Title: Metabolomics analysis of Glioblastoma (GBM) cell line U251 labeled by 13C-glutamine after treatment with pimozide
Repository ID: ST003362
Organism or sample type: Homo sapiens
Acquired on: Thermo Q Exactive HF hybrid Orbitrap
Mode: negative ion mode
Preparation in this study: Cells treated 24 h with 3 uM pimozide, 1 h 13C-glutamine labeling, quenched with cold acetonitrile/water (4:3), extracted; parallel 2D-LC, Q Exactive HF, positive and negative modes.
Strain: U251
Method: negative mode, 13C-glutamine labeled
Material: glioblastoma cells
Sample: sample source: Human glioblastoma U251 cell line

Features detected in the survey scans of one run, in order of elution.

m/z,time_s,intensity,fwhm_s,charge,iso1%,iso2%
140.997,289,1.3e5,3,-,-,-
378.945,289,8.8e5,2,1,13,98
267.090,289,6.5e5,2,1,11,-
239.059,289,3.0e5,2,-,-,-
235.003,289,1.8e5,7,-,-,-
223.003,289,1.7e5,3,-,-,-
355.001,289,1.5e5,1,-,-,-
339.000,289,1.3e5,1,-,-,-
132.900,289,1.3e5,15,-,-,-
129.019,289,1.1e6,2,1,6,-
136.892,289,8.6e5,23,-,-,-
201.802,289,3.4e5,5,-,-,-
382.939,289,2.7e5,2,-,-,-
193.815,289,1.6e5,6,-,-,-
364.028,289,1.4e5,2,-,-,-
146.922,289,1.3e5,17,-,-,-
85.029,289,1.2e5,2,-,-,-
127.001,289,4.1e5,5,-,-,-
271.085,289,3.8e5,2,-,-,-
179.036,289,2.1e5,3,-,-,-
285.126,289,4.3e5,1,-,-,-
145.924,290,3.8e5,19,-,-,-
231.044,290,1.9e5,2,-,-,-
358.117,290,1.1e5,2,-,-,-
200.056,290,1.1e5,2,-,-,-
234.044,290,3.3e5,2,-,-,-
189.921,290,2.0e5,17,-,-,-
568.360,290,1.4e5,2,1,33,-
101.934,291,6.1e5,37,-,-,-
98.939,291,2.9e5,19,-,-,-
101.941,291,2.1e5,17,-,-,-
142.929,291,1.9e5,19,-,-,-
102.932,291,1.5e5,19,-,-,-
137.036,291,1.3e5,6,-,-,-
566.346,291,4.4e5,2,1,31,-
556.305,291,1.3e5,2,1,37,-
116.921,291,2.5e5,35,-,-,-
119.924,291,2.0e5,18,-,-,-
71.014,291,2.0e5,2,-,-,-
113.926,291,1.1e5,25,-,-,-
